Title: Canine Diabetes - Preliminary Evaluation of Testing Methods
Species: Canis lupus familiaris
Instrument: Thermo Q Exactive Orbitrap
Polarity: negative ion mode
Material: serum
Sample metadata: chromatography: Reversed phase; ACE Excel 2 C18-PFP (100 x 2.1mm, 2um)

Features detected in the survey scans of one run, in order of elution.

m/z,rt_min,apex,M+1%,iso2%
292.8698,0.59,1.4e5,-,-
310.9164,0.59,1.2e5,-,-
334.9218,0.59,3.2e5,-,-
200.9354,0.59,8.8e4,-,-
525.8672,0.59,8.2e4,44,-
390.8780,0.60,6.1e5,-,-
348.9050,0.60,1.6e5,-,-
118.9661,0.60,1.1e5,-,-
453.8419,0.60,1.1e5,-,-
548.8532,0.60,9.9e4,-,-
130.9838,0.60,8.4e4,-,-
367.8776,0.60,3.2e5,-,-
366.8698,0.60,2.9e5,-,-
424.8440,0.60,2.0e5,-,-
130.9654,0.60,1.9e5,-,-
180.8619,0.60,1.5e5,-,-
286.9207,0.60,1.5e5,21,-
226.9275,0.60,1.3e5,-,-
134.8752,0.60,1.2e5,-,-
280.9407,0.60,1.2e5,-,-
322.8774,0.60,1.1e5,-,-
474.8308,0.60,1.1e5,-,-
236.9118,0.60,9.4e4,-,-
524.8633,0.60,7.0e5,-,-
294.8850,0.60,6.7e5,5,34
562.8138,0.60,6.3e5,22,-
389.8704,0.60,4.8e5,-,-
430.8402,0.60,4.3e5,43,-
301.8906,0.60,4.0e5,-,-
300.8830,0.60,3.7e5,-,-
498.8399,0.60,3.6e5,-,-
694.7887,0.60,3.4e5,15,12
280.9015,0.60,2.9e5,-,-
235.9038,0.60,2.8e5,-,-
438.8649,0.60,2.7e5,-,-
344.8721,0.60,2.6e5,14,-
365.8616,0.60,2.4e5,-,-
560.7982,0.60,2.3e5,31,-
476.8461,0.60,2.0e5,-,-
325.8989,0.60,1.9e5,-,-
692.7722,0.60,1.8e5,25,-
364.8529,0.60,1.7e5,-,-
263.9391,0.60,1.7e5,-,-
136.8722,0.60,1.6e5,-,-
497.8364,0.60,1.3e5,-,-
408.8442,0.60,1.2e5,-,-
499.8520,0.60,1.1e5,-,-
403.8685,0.60,1.1e5,-,-
339.8964,0.60,1.1e5,-,-
538.8310,0.60,1.1e5,-,-
824.7463,0.60,1.0e5,-,-
429.8312,0.60,1.0e5,-,-
416.8789,0.60,9.9e4,-,-
390.3719,0.60,9.4e4,-,-
182.8596,0.60,9.3e4,-,-
652.8063,0.60,8.7e4,-,-
428.8240,0.60,8.4e4,-,-
158.9786,0.61,6.9e5,12,14
288.9364,0.61,6.8e5,19,-
178.9490,0.61,5.8e5,5,-
308.9071,0.61,4.4e5,-,-
299.8747,0.61,2.2e5,-,-
392.8961,0.61,1.2e5,-,-
496.8277,0.61,9.3e4,-,-
690.7546,0.61,8.7e4,-,-
632.8185,0.61,4.3e5,16,-
445.8594,0.61,1.6e5,27,-
762.7763,0.61,1.3e5,-,-
628.7882,0.61,1.3e5,-,-
334.8770,0.61,1.1e5,-,-
335.8845,0.61,1.1e5,-,-
399.8554,0.61,9.8e4,-,-
500.8441,0.62,5.3e5,18,-
150.9828,0.62,4.5e5,-,-
152.9786,0.62,4.1e5,-,-
368.8688,0.62,3.1e5,36,-
630.8030,0.62,2.3e5,23,-
134.8654,0.62,2.3e5,-,-
700.8063,0.62,2.1e5,-,-
132.8679,0.62,2.0e5,-,-
546.8436,0.62,1.9e5,-,-
400.8632,0.62,1.7e5,-,-
436.8517,0.62,1.6e5,-,-
336.8910,0.62,1.6e5,-,-
698.7884,0.62,1.3e5,-,-
362.8736,0.62,1.2e5,-,-
760.7586,0.62,1.1e5,-,-
414.8767,0.62,1.1e5,-,-
412.8604,0.62,1.0e5,-,-
291.8928,0.62,9.1e4,-,-
333.8685,0.62,8.3e4,-,-
570.8476,0.62,7.0e5,-,-
418.9003,0.62,5.9e5,-,-
638.8361,0.62,4.6e5,-,-
438.8733,0.62,4.5e5,-,-
284.9177,0.62,4.1e5,-,-
286.9336,0.62,3.7e5,-,-
568.8290,0.62,3.6e5,-,-
330.9239,0.62,2.6e5,-,-
232.9147,0.62,2.4e5,-,-
